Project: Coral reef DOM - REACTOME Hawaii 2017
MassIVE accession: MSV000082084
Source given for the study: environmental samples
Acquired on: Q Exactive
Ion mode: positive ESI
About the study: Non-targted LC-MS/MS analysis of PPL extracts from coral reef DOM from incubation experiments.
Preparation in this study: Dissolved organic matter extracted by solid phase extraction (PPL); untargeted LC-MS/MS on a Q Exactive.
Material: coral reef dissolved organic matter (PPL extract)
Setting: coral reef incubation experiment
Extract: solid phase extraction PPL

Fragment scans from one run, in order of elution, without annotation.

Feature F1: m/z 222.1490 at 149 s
{"data": {"91.054": 1,"98.060": 1,"107.086": 11,"116.071": 17,"178.123": 1,"222.149": 100}}

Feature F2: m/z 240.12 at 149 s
{"data": {"89.060": 8,"90.063": 4,"91.054": 2,"133.065": 2,"133.086": 2,"134.089": 3,"135.044": 2,"147.044": 3,"151.075": 5,"163.039": 9,"165.055": 27,"177.054": 3,"181.050": 13,"194.118": 3,"195.065": 83,"195.122": 5,"204.102": 2,"208.097": 82,"208.130": 9,"222.113": 100,"222.149": 2,"240.123": 24}}

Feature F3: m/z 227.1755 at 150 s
{"data": {"75.044": 1,"79.054": 2,"96.081": 20,"97.065": 1,"100.112": 9,"102.091": 1,"106.073": 1,"113.107": 4,"114.091": 13,"115.076": 1,"117.091": 1,"118.094": 1,"134.068": 1,"151.076": 1,"152.079": 3,"163.075": 1,"164.079": 1,"209.137": 9,"209.165": 24,"210.142": 1,"227.176": 100}}

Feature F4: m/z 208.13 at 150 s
{"data": {"105.070": 5,"133.065": 4,"135.044": 2,"151.076": 17,"163.039": 100,"163.074": 2,"165.091": 14,"170.107": 5,"179.107": 8,"181.050": 5,"190.085": 2,"190.122": 3,"208.132": 44}}

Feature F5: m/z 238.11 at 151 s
{"data": {"135.044": 2,"193.050": 100,"206.081": 3,"238.107": 14}}

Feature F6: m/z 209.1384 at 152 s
{"data": {"75.044": 74,"91.039": 5,"93.055": 12,"97.065": 10,"99.080": 8,"113.060": 6,"115.075": 15,"117.091": 100,"133.086": 28,"164.042": 4,"170.107": 5,"173.117": 3,"191.130": 2,"209.137": 11}}

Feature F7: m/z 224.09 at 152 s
{"data": {"137.060": 2,"149.060": 6,"165.055": 2,"179.034": 98,"179.070": 100,"192.102": 16,"193.050": 3,"195.029": 2,"206.117": 2,"224.092": 43}}

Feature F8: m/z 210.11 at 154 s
{"data": {"75.044": 6,"76.048": 3,"104.118": 3,"117.091": 3,"118.094": 5,"164.107": 3,"165.055": 100,"178.086": 2,"179.034": 5,"179.070": 21,"192.102": 15,"210.113": 26}}

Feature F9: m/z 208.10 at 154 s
{"data": {"105.070": 5,"133.065": 5,"149.060": 2,"151.075": 16,"163.039": 100,"163.075": 2,"170.107": 5,"181.050": 3,"190.087": 4,"190.121": 4,"208.097": 39}}

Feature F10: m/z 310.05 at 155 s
{"data": {"126.103": 35,"184.960": 12,"264.868": 100,"292.121": 3}}

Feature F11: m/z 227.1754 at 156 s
{"data": {"79.054": 2,"96.081": 20,"97.065": 1,"100.112": 3,"102.091": 1,"113.107": 4,"114.091": 13,"115.075": 1,"152.079": 1,"209.137": 2,"209.165": 24,"227.176": 100}}

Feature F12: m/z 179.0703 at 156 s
{"data": {"79.054": 7,"83.049": 14,"91.054": 31,"93.070": 11,"95.049": 12,"103.054": 22,"105.070": 14,"107.049": 5,"108.057": 6,"109.065": 4,"119.049": 16,"121.065": 14,"123.044": 4,"133.065": 6,"133.101": 5,"134.069": 4,"135.044": 4,"136.052": 9,"137.060": 23,"147.044": 9,"149.060": 18,"151.075": 7,"151.087": 4,"161.071": 14,"161.107": 4,"165.055": 18,"170.107": 4,"179.070": 100}}
